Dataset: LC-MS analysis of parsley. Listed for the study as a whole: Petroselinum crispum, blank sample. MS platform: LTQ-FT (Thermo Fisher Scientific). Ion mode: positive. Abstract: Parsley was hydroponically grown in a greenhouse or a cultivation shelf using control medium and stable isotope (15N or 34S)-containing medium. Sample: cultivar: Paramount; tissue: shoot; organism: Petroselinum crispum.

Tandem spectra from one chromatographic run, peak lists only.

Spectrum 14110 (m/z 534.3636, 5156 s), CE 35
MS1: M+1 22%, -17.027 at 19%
<pre>
309.8583 : 121
325.2798 : 120
355.3051 : 180
409.1929 : 152
417.5126 : 161
434.6968 : 156
461.8265 : 128
473.1931 : 162
499.1104 : 586
516.3765 : 999
</pre>

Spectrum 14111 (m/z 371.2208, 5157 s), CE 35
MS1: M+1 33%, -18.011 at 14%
<pre>
151.0906 : 72
164.9919 : 68
177.0889 : 52
191.1574 : 127
270.6989 : 49
325.3358 : 46
335.2379 : 59
353.2022 : 999
354.3554 : 75
355.1456 : 62
</pre>

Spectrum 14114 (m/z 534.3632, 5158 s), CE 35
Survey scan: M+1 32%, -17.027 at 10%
<pre>
211.1056 : 146
225.0654 : 248
269.0457 : 144
408.9648 : 420
473.3802 : 261
499.2117 : 602
506.2582 : 147
515.7104 : 135
516.3559 : 999
517.1850 : 380
</pre>

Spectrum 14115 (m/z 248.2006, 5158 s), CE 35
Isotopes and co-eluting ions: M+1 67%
<pre>
104.9117 : 466
121.9700 : 999
</pre>

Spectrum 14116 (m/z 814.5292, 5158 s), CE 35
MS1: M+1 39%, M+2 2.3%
<pre>
493.0826 : 235
505.4380 : 414
557.5052 : 290
579.3585 : 303
615.1652 : 430
625.5774 : 549
719.4329 : 397
769.3047 : 231
797.4336 : 999
798.0528 : 336
</pre>

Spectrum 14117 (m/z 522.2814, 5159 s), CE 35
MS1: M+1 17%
<pre>
337.3275 : 999
504.1279 : 167
</pre>

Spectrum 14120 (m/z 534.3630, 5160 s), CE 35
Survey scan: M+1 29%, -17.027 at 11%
<pre>
184.0074 : 137
303.0742 : 109
337.2225 : 88
446.4353 : 97
448.5411 : 120
473.2608 : 475
475.0970 : 173
499.3770 : 199
516.2733 : 999
517.2839 : 206
</pre>

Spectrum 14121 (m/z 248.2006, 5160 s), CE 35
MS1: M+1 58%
<pre>
104.9965 : 462
121.9726 : 999
</pre>

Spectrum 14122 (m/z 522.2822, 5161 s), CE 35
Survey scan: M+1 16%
<pre>
337.2692 : 999
504.2840 : 96
</pre>

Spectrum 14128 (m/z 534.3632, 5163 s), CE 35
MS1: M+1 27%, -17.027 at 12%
<pre>
287.0757 : 367
337.4189 : 235
403.4319 : 377
445.0726 : 388
447.2712 : 418
475.2275 : 551
477.5660 : 417
491.4444 : 234
517.0792 : 999
518.1173 : 263
</pre>

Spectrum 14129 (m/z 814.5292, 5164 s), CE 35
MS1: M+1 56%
<pre>
377.2825 : 470
451.2225 : 403
505.4792 : 620
552.5703 : 437
629.4597 : 320
649.1868 : 669
653.5618 : 999
741.4008 : 486
780.2887 : 403
798.6373 : 599
</pre>

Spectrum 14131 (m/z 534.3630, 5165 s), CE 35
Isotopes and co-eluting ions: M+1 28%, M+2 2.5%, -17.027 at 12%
<pre>
419.3284 : 220
442.9458 : 299
451.5446 : 281
474.2202 : 351
475.6898 : 186
499.8420 : 436
500.7228 : 216
503.4886 : 330
516.5056 : 257
517.4982 : 999
</pre>

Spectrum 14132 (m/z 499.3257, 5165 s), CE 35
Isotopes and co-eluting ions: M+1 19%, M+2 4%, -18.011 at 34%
<pre>
245.2209 : 140
263.2216 : 177
335.2873 : 76
337.3270 : 999
353.2434 : 151
371.3627 : 183
425.3979 : 86
445.4089 : 360
463.4114 : 307
481.2643 : 470
</pre>

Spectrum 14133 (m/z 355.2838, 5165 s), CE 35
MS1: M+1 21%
<pre>
149.0071 : 144
245.1342 : 329
257.1360 : 88
263.2402 : 615
281.1332 : 118
314.2267 : 247
319.3137 : 60
327.3216 : 83
332.1555 : 82
337.2544 : 999
</pre>

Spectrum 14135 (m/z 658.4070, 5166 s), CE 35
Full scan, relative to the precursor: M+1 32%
<pre>
306.2690 : 82
337.4052 : 176
431.4448 : 74
517.3177 : 999
614.7948 : 33
615.4192 : 99
640.4441 : 528
</pre>

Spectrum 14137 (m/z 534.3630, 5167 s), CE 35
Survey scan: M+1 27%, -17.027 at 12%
<pre>
301.2558 : 175
333.3129 : 158
338.3378 : 238
355.1105 : 245
356.3882 : 441
477.5168 : 204
499.7515 : 265
500.4679 : 193
517.3240 : 999
518.1147 : 172
</pre>

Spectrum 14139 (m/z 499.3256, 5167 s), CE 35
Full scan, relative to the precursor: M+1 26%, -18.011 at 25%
<pre>
245.2951 : 125
263.2550 : 150
337.2331 : 999
353.2528 : 171
371.2775 : 203
389.2726 : 99
445.2851 : 366
463.3041 : 243
480.7375 : 95
481.4041 : 388
</pre>

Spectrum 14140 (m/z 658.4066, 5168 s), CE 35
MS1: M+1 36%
<pre>
306.3444 : 75
337.3961 : 193
431.4043 : 59
517.3839 : 999
615.2653 : 114
640.4875 : 643
</pre>

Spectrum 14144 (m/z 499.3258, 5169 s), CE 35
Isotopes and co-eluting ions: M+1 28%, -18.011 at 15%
<pre>
263.2329 : 187
335.3004 : 87
337.3000 : 999
353.2892 : 152
371.3046 : 190
389.2546 : 91
407.3106 : 75
445.4209 : 386
463.2598 : 289
481.3598 : 389
</pre>

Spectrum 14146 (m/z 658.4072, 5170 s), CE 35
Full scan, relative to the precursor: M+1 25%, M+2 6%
<pre>
337.2547 : 147
431.4065 : 52
517.4158 : 999
615.2938 : 162
640.4328 : 577
</pre>

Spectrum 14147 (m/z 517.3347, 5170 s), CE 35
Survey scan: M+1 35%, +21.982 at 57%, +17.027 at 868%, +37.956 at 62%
<pre>
215.2686 : 42
253.2119 : 74
267.2083 : 55
389.4481 : 41
407.3965 : 143
425.4315 : 127
433.4628 : 47
443.3137 : 108
481.3718 : 74
499.3710 : 999
</pre>

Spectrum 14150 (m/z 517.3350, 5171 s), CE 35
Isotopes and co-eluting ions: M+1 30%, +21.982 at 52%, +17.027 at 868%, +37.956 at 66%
<pre>
253.1549 : 210
271.1016 : 32
313.1192 : 32
337.3702 : 64
373.2283 : 33
407.5007 : 82
425.4606 : 115
443.3558 : 88
481.4214 : 99
499.3181 : 999
</pre>

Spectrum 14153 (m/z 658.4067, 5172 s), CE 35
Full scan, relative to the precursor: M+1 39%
<pre>
306.1446 : 48
337.3536 : 90
338.4138 : 147
432.5071 : 39
517.6281 : 281
518.4639 : 999
615.2434 : 35
616.3235 : 150
640.6703 : 147
641.5403 : 648
</pre>

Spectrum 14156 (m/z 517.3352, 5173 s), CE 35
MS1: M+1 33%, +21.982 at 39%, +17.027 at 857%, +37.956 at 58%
<pre>
253.1259 : 118
255.3019 : 58
273.0235 : 47
287.2509 : 71
373.2864 : 34
407.4666 : 73
425.3534 : 74
473.3466 : 34
481.3497 : 50
499.3234 : 999
</pre>

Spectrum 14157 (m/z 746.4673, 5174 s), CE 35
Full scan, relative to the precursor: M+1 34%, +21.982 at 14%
<pre>
453.0936 : 671
485.8006 : 129
517.5551 : 999
535.5826 : 294
574.4625 : 155
660.3635 : 161
699.9879 : 153
710.3920 : 161
728.0068 : 468
728.8245 : 133
</pre>

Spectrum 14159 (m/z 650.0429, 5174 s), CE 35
<pre>
271.1405 : 128
399.3221 : 305
491.2485 : 999
492.4353 : 290
517.5309 : 132
529.5174 : 135
589.2775 : 169
613.4864 : 218
631.4303 : 658
632.6038 : 145
</pre>

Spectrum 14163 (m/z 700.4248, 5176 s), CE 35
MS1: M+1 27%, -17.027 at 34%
<pre>
253.1104 : 84
441.4506 : 100
485.4349 : 668
503.2955 : 999
521.3444 : 252
611.5992 : 119
647.3365 : 333
656.3224 : 87
665.3475 : 147
682.0716 : 125
</pre>

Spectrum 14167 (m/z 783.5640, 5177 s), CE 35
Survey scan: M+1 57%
<pre>
319.1438 : 334
469.4789 : 332
497.2088 : 286
503.3532 : 882
521.2820 : 985
573.2548 : 378
679.3325 : 397
684.6995 : 312
709.3696 : 348
765.3802 : 999
</pre>

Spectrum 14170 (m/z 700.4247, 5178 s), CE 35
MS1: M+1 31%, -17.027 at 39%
<pre>
237.0397 : 108
271.1871 : 142
467.3578 : 207
485.3157 : 518
503.3444 : 999
521.4024 : 193
549.6702 : 125
647.4417 : 524
665.2542 : 408
682.5985 : 201
</pre>

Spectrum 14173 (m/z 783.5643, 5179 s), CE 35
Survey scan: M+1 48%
<pre>
352.2205 : 643
453.4476 : 484
463.0869 : 631
483.2661 : 414
502.9349 : 999
521.2720 : 593
572.6615 : 539
669.4234 : 675
693.6691 : 544
765.6879 : 549
</pre>

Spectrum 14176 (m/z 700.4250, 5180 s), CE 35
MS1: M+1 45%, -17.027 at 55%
<pre>
259.2895 : 176
307.1440 : 176
461.1742 : 184
485.3360 : 848
503.3798 : 999
521.3116 : 463
629.3948 : 290
647.4134 : 556
665.3356 : 462
682.4332 : 338
</pre>

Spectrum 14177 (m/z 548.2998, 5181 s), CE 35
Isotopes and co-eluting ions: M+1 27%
<pre>
248.1705 : 999
251.1397 : 129
280.8937 : 86
301.0168 : 99
409.2787 : 66
495.2447 : 102
511.5676 : 71
529.7131 : 218
530.4829 : 259
531.5593 : 59
</pre>

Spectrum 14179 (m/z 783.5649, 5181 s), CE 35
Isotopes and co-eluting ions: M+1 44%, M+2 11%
<pre>
367.3956 : 222
503.3615 : 541
521.4613 : 985
679.8165 : 179
685.3347 : 207
693.4819 : 202
724.0405 : 190
727.2424 : 174
747.1190 : 307
765.2808 : 999
</pre>

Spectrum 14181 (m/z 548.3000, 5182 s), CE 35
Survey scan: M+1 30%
<pre>
176.9208 : 58
233.0911 : 53
248.1450 : 999
296.9875 : 59
300.9120 : 86
381.3265 : 53
501.5019 : 64
512.8558 : 86
529.3958 : 192
530.3826 : 227
</pre>

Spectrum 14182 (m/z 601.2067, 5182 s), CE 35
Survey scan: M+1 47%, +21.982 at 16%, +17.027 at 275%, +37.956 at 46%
<pre>
247.1775 : 215
301.1084 : 645
359.4337 : 215
514.5073 : 240
527.4188 : 326
541.3736 : 300
555.1707 : 999
572.7978 : 243
582.7594 : 655
583.4335 : 918
</pre>

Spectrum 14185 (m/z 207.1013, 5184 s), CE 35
<pre>
146.9947 : 30
151.0498 : 69
175.2183 : 216
176.0244 : 999
177.0307 : 164
179.1055 : 82
189.1001 : 32
192.0159 : 170
</pre>

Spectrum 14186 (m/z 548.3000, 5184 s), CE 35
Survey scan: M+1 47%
<pre>
233.1362 : 136
248.1403 : 999
296.2276 : 185
301.2606 : 93
309.2815 : 107
473.4973 : 79
512.3149 : 110
513.2490 : 87
529.2441 : 184
530.2852 : 158
</pre>

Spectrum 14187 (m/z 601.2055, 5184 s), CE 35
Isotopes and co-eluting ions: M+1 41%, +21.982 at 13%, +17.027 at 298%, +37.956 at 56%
<pre>
221.1029 : 390
233.1674 : 451
267.1524 : 365
323.1212 : 324
451.0083 : 482
497.2020 : 337
509.4120 : 297
555.4662 : 287
582.2386 : 444
583.2136 : 999
</pre>

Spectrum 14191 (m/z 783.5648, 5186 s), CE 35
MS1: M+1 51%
<pre>
349.2421 : 52
396.1450 : 49
503.4742 : 134
522.2665 : 55
547.3533 : 75
600.9741 : 54
622.3065 : 999
650.2645 : 69
666.3607 : 55
684.3651 : 57
</pre>

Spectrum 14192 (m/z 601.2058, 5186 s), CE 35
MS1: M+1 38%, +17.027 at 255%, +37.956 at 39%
<pre>
233.1165 : 646
300.9316 : 603
311.3490 : 210
356.2943 : 237
419.3463 : 337
439.3409 : 272
555.1840 : 264
557.8083 : 335
582.4989 : 515
583.7261 : 999
</pre>

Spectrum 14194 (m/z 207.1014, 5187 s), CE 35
<pre>
146.9595 : 39
151.0451 : 75
174.9943 : 153
176.0457 : 999
177.1107 : 158
179.0530 : 91
188.9360 : 50
191.9715 : 168
</pre>

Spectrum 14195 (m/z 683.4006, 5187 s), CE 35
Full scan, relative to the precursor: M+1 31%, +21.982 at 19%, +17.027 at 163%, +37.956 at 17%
<pre>
303.3487 : 456
335.0774 : 636
343.4193 : 513
397.3598 : 999
551.2355 : 985
595.6459 : 426
611.4739 : 606
615.1921 : 711
649.0779 : 664
665.0884 : 717
</pre>

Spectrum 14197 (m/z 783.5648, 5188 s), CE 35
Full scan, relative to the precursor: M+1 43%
<pre>
503.2563 : 107
504.4884 : 62
520.1142 : 65
522.5255 : 159
604.1556 : 75
622.4526 : 999
639.7147 : 64
737.9155 : 117
748.3694 : 68
766.1451 : 144
</pre>

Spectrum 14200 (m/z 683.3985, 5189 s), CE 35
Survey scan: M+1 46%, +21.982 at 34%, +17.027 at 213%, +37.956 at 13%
<pre>
301.1734 : 366
303.1185 : 225
380.8807 : 257
495.4169 : 270
550.0954 : 321
551.3568 : 333
608.1671 : 307
623.5847 : 269
664.5201 : 999
665.4618 : 881
</pre>

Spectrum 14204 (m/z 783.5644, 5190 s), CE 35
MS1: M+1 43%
<pre>
341.0623 : 87
423.1597 : 97
444.1343 : 78
504.6113 : 107
600.0551 : 73
622.3054 : 999
679.1226 : 73
736.3582 : 100
748.4898 : 114
766.5872 : 102
</pre>

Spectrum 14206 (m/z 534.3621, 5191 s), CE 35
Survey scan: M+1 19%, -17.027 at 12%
<pre>
199.2196 : 140
284.2897 : 201
290.7479 : 275
361.8722 : 160
419.2869 : 217
443.6688 : 148
473.0654 : 286
499.2137 : 188
516.2787 : 999
517.3179 : 257
</pre>

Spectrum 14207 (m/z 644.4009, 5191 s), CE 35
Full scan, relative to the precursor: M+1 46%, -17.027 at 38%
<pre>
215.0170 : 62
233.0256 : 31
307.3602 : 122
355.2656 : 50
447.2782 : 999
465.3206 : 311
493.7981 : 58
591.3809 : 356
608.9422 : 112
626.9744 : 32
</pre>

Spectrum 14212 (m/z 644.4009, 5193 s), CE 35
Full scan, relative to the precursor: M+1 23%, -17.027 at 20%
<pre>
215.1228 : 68
307.2200 : 122
429.3088 : 179
447.3135 : 999
465.5520 : 227
591.4423 : 380
608.3867 : 45
609.3538 : 43
626.4658 : 66
</pre>

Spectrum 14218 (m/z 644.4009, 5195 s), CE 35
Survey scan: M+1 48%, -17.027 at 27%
<pre>
215.2038 : 90
307.1552 : 84
429.3884 : 186
446.8496 : 83
447.4794 : 999
465.4330 : 212
494.2431 : 70
573.3675 : 76
591.3858 : 576
626.0695 : 93
</pre>

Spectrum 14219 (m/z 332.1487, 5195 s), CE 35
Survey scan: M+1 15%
<pre>
301.0430 : 999
313.3887 : 45
315.0279 : 32
</pre>

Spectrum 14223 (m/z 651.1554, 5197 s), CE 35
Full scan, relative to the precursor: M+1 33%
<pre>
271.1034 : 999
433.0919 : 52
491.6542 : 33
492.4572 : 78
519.1098 : 623
565.1483 : 62
</pre>

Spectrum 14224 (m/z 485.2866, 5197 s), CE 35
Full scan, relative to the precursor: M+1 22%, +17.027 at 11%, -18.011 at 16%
<pre>
255.2504 : 236
317.0548 : 327
335.3754 : 375
393.1693 : 361
424.1770 : 237
425.2498 : 238
439.4147 : 390
443.9269 : 390
467.4781 : 999
468.4060 : 529
</pre>

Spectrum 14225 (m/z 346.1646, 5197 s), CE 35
<pre>
301.1383 : 999
309.2504 : 60
310.2104 : 53
327.1480 : 181
328.1340 : 144
</pre>

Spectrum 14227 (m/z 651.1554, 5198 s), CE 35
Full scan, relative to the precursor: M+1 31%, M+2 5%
<pre>
271.1886 : 999
433.1538 : 48
475.0963 : 45
491.4567 : 32
492.3651 : 92
519.2056 : 534
565.1678 : 54
</pre>

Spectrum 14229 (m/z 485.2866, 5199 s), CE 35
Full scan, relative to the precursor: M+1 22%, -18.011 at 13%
<pre>
195.0035 : 129
213.1657 : 194
231.2245 : 192
239.1349 : 178
253.2972 : 118
325.1834 : 144
393.3215 : 258
411.3859 : 316
417.3076 : 134
467.1463 : 999
</pre>

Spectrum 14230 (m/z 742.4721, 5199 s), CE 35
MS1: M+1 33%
<pre>
222.0810 : 324
406.1357 : 378
434.4781 : 296
441.9661 : 350
668.0378 : 621
673.3458 : 332
674.1227 : 442
689.3826 : 387
695.7126 : 313
724.2983 : 999
</pre>

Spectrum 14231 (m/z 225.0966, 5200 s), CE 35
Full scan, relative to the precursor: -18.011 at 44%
<pre>
104.9700 : 125
147.0838 : 160
169.2016 : 99
179.0232 : 129
183.0798 : 424
183.9227 : 675
189.0745 : 149
197.1077 : 107
207.0652 : 999
208.1403 : 168
</pre>

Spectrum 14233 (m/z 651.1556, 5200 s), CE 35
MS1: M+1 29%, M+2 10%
<pre>
271.0924 : 999
433.0186 : 35
475.1106 : 31
492.3524 : 112
519.1915 : 533
564.9904 : 75
</pre>

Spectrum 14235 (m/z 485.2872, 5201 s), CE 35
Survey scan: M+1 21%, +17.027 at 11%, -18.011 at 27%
<pre>
197.0214 : 325
282.8290 : 314
321.2599 : 584
327.1348 : 459
335.2831 : 410
365.3431 : 319
425.4123 : 521
443.7777 : 336
466.4564 : 318
467.4958 : 999
</pre>

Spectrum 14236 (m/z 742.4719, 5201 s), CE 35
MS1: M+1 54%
<pre>
329.8331 : 336
335.3906 : 444
374.1606 : 349
452.4959 : 530
577.6152 : 337
601.3655 : 384
674.0539 : 891
695.9656 : 334
724.4000 : 999
725.0479 : 545
</pre>

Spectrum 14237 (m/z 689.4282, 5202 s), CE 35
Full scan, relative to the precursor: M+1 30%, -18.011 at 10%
<pre>
435.6533 : 62
525.5767 : 99
527.4229 : 999
529.4764 : 56
543.3981 : 58
545.5309 : 127
631.4738 : 114
635.5051 : 58
653.4114 : 138
671.4398 : 373
</pre>

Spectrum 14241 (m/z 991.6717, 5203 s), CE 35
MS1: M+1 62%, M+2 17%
<pre>
478.3383 : 417
496.3038 : 999
510.5124 : 48
599.2653 : 105
697.2347 : 55
</pre>

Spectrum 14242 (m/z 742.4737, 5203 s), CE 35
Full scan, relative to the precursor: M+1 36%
<pre>
241.1738 : 460
412.1580 : 251
466.4416 : 366
501.3073 : 594
568.2206 : 429
627.8546 : 390
683.5453 : 424
697.6432 : 999
723.8327 : 778
724.7030 : 524
</pre>

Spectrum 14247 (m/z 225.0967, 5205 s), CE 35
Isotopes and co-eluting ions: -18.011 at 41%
<pre>
179.0473 : 188
183.0075 : 230
183.9791 : 785
189.1297 : 185
197.1249 : 149
201.9624 : 119
207.0044 : 999
208.0190 : 105
209.1544 : 196
210.1594 : 89
</pre>

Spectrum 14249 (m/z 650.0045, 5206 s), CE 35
<pre>
399.2906 : 191
417.3560 : 47
491.3702 : 999
492.4037 : 219
561.3592 : 51
569.4477 : 38
589.1652 : 51
613.9529 : 35
631.5493 : 78
632.3213 : 49
</pre>

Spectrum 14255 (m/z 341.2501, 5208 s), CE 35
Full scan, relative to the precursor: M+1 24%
<pre>
120.9797 : 43
142.9707 : 30
173.0178 : 31
243.0962 : 45
305.1407 : 56
323.2399 : 999
</pre>

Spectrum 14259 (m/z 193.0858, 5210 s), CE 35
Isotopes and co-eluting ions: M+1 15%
<pre>
160.9755 : 999
163.0542 : 34
</pre>

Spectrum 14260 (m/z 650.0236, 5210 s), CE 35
<pre>
271.1756 : 82
395.2807 : 104
399.3268 : 164
491.2258 : 999
492.2772 : 280
561.1850 : 64
589.2831 : 82
631.3248 : 372
631.9904 : 103
632.6304 : 117
</pre>

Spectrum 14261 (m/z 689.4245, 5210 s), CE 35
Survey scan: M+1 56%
<pre>
435.4920 : 48
509.5929 : 80
525.4526 : 87
527.3682 : 999
529.5327 : 46
545.4283 : 110
631.3118 : 112
635.4914 : 95
653.5046 : 138
671.6340 : 354
</pre>

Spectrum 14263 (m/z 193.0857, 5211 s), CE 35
<pre>
160.9233 : 999
</pre>

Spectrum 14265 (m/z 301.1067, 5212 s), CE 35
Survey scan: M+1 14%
<pre>
233.1099 : 482
234.0205 : 999
</pre>

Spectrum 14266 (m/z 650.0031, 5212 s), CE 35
<pre>
271.1048 : 80
399.1702 : 87
491.3100 : 999
492.3840 : 158
515.2045 : 65
587.5887 : 86
593.4249 : 70
613.7360 : 70
631.4456 : 151
632.3635 : 76
</pre>

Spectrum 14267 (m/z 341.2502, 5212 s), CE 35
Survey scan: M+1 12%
<pre>
121.0592 : 31
135.0508 : 36
247.2295 : 62
305.3299 : 39
323.2773 : 999
324.9261 : 31
</pre>

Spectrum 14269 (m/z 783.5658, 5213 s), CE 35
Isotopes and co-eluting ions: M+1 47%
<pre>
313.2893 : 514
503.5427 : 951
520.6965 : 376
521.3579 : 999
565.2486 : 214
569.2636 : 489
651.3491 : 236
693.5930 : 361
725.4498 : 339
764.8123 : 242
</pre>

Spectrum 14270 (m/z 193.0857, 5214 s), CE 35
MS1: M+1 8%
<pre>
160.9728 : 999
</pre>

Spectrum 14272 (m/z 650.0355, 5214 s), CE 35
<pre>
271.0165 : 236
399.3384 : 306
491.1595 : 999
492.4358 : 339
561.6379 : 179
593.8542 : 209
613.5480 : 174
615.0374 : 134
631.3063 : 243
632.3964 : 264
</pre>

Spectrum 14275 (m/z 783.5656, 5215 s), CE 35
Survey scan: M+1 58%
<pre>
361.0925 : 149
502.7609 : 183
503.4993 : 999
521.2609 : 735
599.5710 : 125
629.0889 : 212
683.4628 : 135
685.8286 : 200
693.3805 : 148
765.0582 : 413
</pre>

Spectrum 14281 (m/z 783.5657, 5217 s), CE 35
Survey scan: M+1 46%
<pre>
391.1524 : 298
447.5092 : 303
502.9343 : 400
503.5814 : 741
521.2644 : 999
537.3768 : 451
591.0320 : 313
593.3002 : 307
651.4842 : 350
765.2253 : 865
</pre>

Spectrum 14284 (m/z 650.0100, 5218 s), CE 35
<pre>
271.0117 : 383
399.2182 : 426
439.2162 : 353
447.3776 : 313
475.1713 : 281
491.3831 : 644
511.3756 : 263
519.0753 : 504
631.4503 : 999
632.5125 : 817
</pre>

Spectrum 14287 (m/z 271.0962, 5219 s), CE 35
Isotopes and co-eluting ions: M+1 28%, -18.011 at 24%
<pre>
202.9826 : 999
</pre>

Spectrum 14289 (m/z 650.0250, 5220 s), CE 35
<pre>
391.4440 : 302
446.5318 : 244
459.2936 : 317
479.7188 : 309
491.3964 : 999
591.6503 : 296
592.9093 : 370
631.4955 : 602
632.5382 : 378
640.1649 : 347
</pre>

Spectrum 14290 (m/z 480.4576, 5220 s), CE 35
<pre>
164.8485 : 56
247.9980 : 49
285.1157 : 66
378.3216 : 51
379.8977 : 46
389.1524 : 55
396.2241 : 43
421.1309 : 999
452.9555 : 111
462.3177 : 71
</pre>

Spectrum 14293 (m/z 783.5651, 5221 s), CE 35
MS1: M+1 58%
<pre>
266.0517 : 138
428.7970 : 133
504.3032 : 170
521.4445 : 389
528.6613 : 161
532.3384 : 303
622.3492 : 999
703.3292 : 583
738.1020 : 138
766.5271 : 389
</pre>

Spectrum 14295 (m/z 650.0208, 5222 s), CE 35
<pre>
271.1031 : 436
321.1729 : 452
485.1812 : 459
491.4814 : 626
535.4528 : 473
537.6440 : 468
561.6196 : 510
573.4102 : 427
587.6580 : 427
631.5917 : 999
</pre>

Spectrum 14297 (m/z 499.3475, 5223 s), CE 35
<pre>
184.0415 : 144
185.0342 : 103
186.0971 : 126
186.9537 : 32
479.5251 : 70
481.3504 : 999
</pre>

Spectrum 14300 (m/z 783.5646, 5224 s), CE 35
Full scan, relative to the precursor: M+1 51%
<pre>
454.2256 : 101
503.5057 : 335
504.4476 : 105
520.1987 : 96
521.2256 : 355
575.4508 : 115
622.4379 : 999
720.9571 : 96
728.0499 : 115
766.4803 : 132
</pre>

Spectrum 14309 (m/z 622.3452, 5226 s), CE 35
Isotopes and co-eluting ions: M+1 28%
<pre>
177.0429 : 310
207.1029 : 195
208.8113 : 112
220.9431 : 559
237.0753 : 999
265.0588 : 560
281.0709 : 162
308.9390 : 250
352.8160 : 133
514.8372 : 263
</pre>

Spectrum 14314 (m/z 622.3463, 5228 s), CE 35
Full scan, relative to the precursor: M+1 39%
<pre>
176.9866 : 399
221.0142 : 537
237.0607 : 999
249.1430 : 118
252.9402 : 145
264.9638 : 731
281.1254 : 119
308.9805 : 257
352.9681 : 114
515.0757 : 276
</pre>

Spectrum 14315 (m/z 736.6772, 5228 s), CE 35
<pre>
365.2191 : 179
406.2673 : 134
406.9980 : 108
455.2692 : 111
489.5297 : 205
518.8930 : 140
545.2504 : 145
648.6505 : 145
718.2886 : 351
719.4575 : 999
</pre>

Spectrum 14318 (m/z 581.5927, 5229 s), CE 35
<pre>
287.0436 : 214
380.4615 : 181
409.1947 : 208
489.5228 : 186
519.4437 : 456
521.2733 : 341
537.0675 : 315
546.0474 : 248
563.4247 : 999
564.2323 : 229
</pre>

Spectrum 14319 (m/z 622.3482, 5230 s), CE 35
<pre>
177.0750 : 555
191.0569 : 118
207.0095 : 182
220.9775 : 695
237.1341 : 999
249.1135 : 360
265.0036 : 730
281.0711 : 217
308.8998 : 251
514.9840 : 234
</pre>

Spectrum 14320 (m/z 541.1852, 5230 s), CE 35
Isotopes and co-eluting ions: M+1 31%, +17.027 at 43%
<pre>
209.0132 : 245
353.3310 : 295
411.1954 : 265
449.4582 : 295
467.1679 : 257
485.4238 : 223
505.3138 : 356
513.4053 : 222
522.6014 : 243
523.5630 : 999
</pre>

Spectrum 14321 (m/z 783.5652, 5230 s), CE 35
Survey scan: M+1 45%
<pre>
340.8339 : 493
455.2901 : 406
515.3367 : 487
522.3676 : 727
583.4029 : 999
622.2078 : 459
623.4772 : 924
626.5060 : 430
651.9583 : 424
767.8603 : 729
</pre>

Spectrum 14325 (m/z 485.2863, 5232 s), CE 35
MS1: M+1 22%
<pre>
159.0704 : 165
263.2963 : 178
325.3387 : 316
353.0618 : 184
383.3554 : 278
387.2472 : 335
395.3179 : 183
440.3604 : 186
451.9601 : 186
467.2490 : 999
</pre>

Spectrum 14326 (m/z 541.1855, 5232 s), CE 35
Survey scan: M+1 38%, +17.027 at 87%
<pre>
269.2015 : 338
313.2090 : 340
353.4365 : 362
404.8782 : 381
405.7554 : 484
481.3856 : 436
495.4564 : 422
522.2972 : 679
522.9611 : 407
523.6046 : 999
</pre>

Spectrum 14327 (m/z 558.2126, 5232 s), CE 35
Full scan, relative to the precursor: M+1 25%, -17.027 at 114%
<pre>
205.0985 : 354
236.9819 : 366
399.9270 : 432
423.2657 : 562
479.4181 : 407
493.1545 : 592
497.3728 : 610
499.3825 : 608
539.2524 : 999
541.4597 : 587
</pre>

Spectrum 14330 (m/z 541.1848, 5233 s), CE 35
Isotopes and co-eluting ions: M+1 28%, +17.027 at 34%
<pre>
223.2008 : 355
277.8049 : 454
329.1768 : 256
353.2437 : 311
410.1973 : 245
427.2872 : 238
467.3524 : 378
483.5654 : 359
523.3875 : 999
524.4475 : 416
</pre>

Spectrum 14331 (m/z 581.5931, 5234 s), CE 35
<pre>
268.9493 : 258
287.1617 : 238
387.7859 : 224
407.2954 : 244
447.1492 : 625
521.4481 : 632
549.1729 : 272
558.8438 : 220
563.3141 : 999
564.3835 : 428
</pre>

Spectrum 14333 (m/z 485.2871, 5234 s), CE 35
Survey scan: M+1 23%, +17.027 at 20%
<pre>
209.9647 : 365
287.3144 : 494
299.1688 : 419
307.2918 : 702
335.8552 : 502
359.4050 : 368
404.9723 : 518
411.1070 : 999
443.3951 : 453
467.5070 : 953
</pre>

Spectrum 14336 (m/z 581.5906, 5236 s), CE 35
<pre>
307.2193 : 217
349.3508 : 270
357.0290 : 185
431.5118 : 225
446.9375 : 254
449.3214 : 261
521.2382 : 385
535.6050 : 220
537.3473 : 408
563.4766 : 999
</pre>

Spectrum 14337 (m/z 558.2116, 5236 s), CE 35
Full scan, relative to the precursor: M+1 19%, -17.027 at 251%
<pre>
271.0886 : 175
422.9365 : 256
481.0953 : 135
511.2041 : 249
511.9968 : 141
512.7012 : 305
521.5490 : 174
539.3302 : 999
540.4754 : 536
541.3744 : 135
</pre>

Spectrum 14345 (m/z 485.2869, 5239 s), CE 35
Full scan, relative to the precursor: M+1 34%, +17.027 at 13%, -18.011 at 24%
<pre>
203.1769 : 270
294.9799 : 288
332.9343 : 221
339.0221 : 213
358.9763 : 250
377.1690 : 259
385.4320 : 291
393.1820 : 897
451.3894 : 357
467.3623 : 999
</pre>

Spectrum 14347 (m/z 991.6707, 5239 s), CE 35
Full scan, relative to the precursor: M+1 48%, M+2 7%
<pre>
478.3846 : 391
496.4134 : 999
510.4095 : 66
599.3134 : 82
</pre>

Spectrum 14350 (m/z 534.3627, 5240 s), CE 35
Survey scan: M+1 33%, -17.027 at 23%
<pre>
184.0800 : 196
270.0565 : 87
355.1656 : 183
398.3629 : 127
475.1537 : 699
476.0328 : 141
489.5894 : 127
504.5040 : 152
515.4583 : 91
516.4431 : 999
</pre>

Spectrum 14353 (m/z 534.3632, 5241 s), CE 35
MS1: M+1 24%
<pre>
184.1087 : 299
206.9086 : 264
355.0010 : 209
423.0198 : 182
448.7061 : 182
466.0011 : 176
472.9371 : 199
475.1506 : 999
516.4662 : 669
517.2921 : 340
</pre>

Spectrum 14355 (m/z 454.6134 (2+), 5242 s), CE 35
<pre>
202.0198 : 106
313.4490 : 111
322.8567 : 91
411.9090 : 131
413.0428 : 999
420.1691 : 167
433.9062 : 973
436.1266 : 508
437.1034 : 137
441.8747 : 280
</pre>

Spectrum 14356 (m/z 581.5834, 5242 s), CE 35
<pre>
213.1582 : 176
335.2163 : 180
409.3945 : 742
415.1229 : 245
446.1790 : 516
451.3701 : 326
521.1141 : 187
535.5356 : 419
545.3181 : 212
563.4331 : 999
</pre>

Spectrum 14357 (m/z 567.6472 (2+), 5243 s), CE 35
<pre>
203.0162 : 333
270.9169 : 203
330.8812 : 452
364.7493 : 490
398.7808 : 774
432.3562 : 357
432.9844 : 861
533.6740 : 999
796.0388 : 389
796.9068 : 515
</pre>

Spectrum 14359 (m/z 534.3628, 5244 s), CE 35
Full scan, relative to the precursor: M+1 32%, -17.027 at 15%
<pre>
184.1327 : 119
202.9935 : 95
373.0322 : 130
397.9847 : 125
475.2382 : 98
496.7913 : 96
499.4831 : 106
506.4646 : 83
516.3755 : 999
517.3213 : 102
</pre>

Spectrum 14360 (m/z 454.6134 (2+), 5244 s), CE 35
<pre>
298.5422 : 124
313.2987 : 212
412.2732 : 391
413.0128 : 999
420.3882 : 117
430.7528 : 120
433.8478 : 892
436.3981 : 409
437.2810 : 128
637.1301 : 190
</pre>

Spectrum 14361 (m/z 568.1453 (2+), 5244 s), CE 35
<pre>
203.0168 : 331
330.9636 : 512
364.9586 : 501
398.3697 : 157
399.0045 : 607
432.3078 : 236
432.9482 : 999
533.6667 : 717
795.9970 : 312
796.9980 : 450
</pre>

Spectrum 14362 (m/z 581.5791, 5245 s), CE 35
<pre>
287.3246 : 258
343.0343 : 194
393.1610 : 179
462.3762 : 171
513.5791 : 249
521.3008 : 299
523.3580 : 214
551.4294 : 196
563.5401 : 999
564.3972 : 260
</pre>

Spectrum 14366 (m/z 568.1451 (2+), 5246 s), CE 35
<pre>
203.0042 : 269
270.9189 : 142
330.9981 : 378
365.0017 : 288
368.3766 : 104
398.8150 : 674
432.7330 : 999
533.6919 : 562
795.9454 : 256
796.8779 : 465
</pre>

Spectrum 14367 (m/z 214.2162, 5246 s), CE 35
<pre>
87.9540 : 155
102.0210 : 36
144.0352 : 999
158.0730 : 60
172.1922 : 59
</pre>

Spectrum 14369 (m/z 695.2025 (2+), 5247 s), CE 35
<pre>
560.0713 : 999
</pre>

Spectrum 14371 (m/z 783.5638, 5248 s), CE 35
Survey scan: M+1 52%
<pre>
340.4023 : 176
433.4011 : 140
503.3835 : 999
521.3046 : 611
555.2438 : 203
603.2917 : 280
647.6262 : 190
648.3272 : 226
705.1803 : 172
765.5843 : 333
</pre>

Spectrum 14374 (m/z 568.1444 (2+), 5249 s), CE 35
<pre>
202.9786 : 209
331.0496 : 269
364.9258 : 345
398.8560 : 539
399.5760 : 170
433.1442 : 999
533.7601 : 455
796.0445 : 189
796.9417 : 387
797.9357 : 171
</pre>

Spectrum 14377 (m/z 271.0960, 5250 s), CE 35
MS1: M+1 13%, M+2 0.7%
<pre>
202.9463 : 999
</pre>
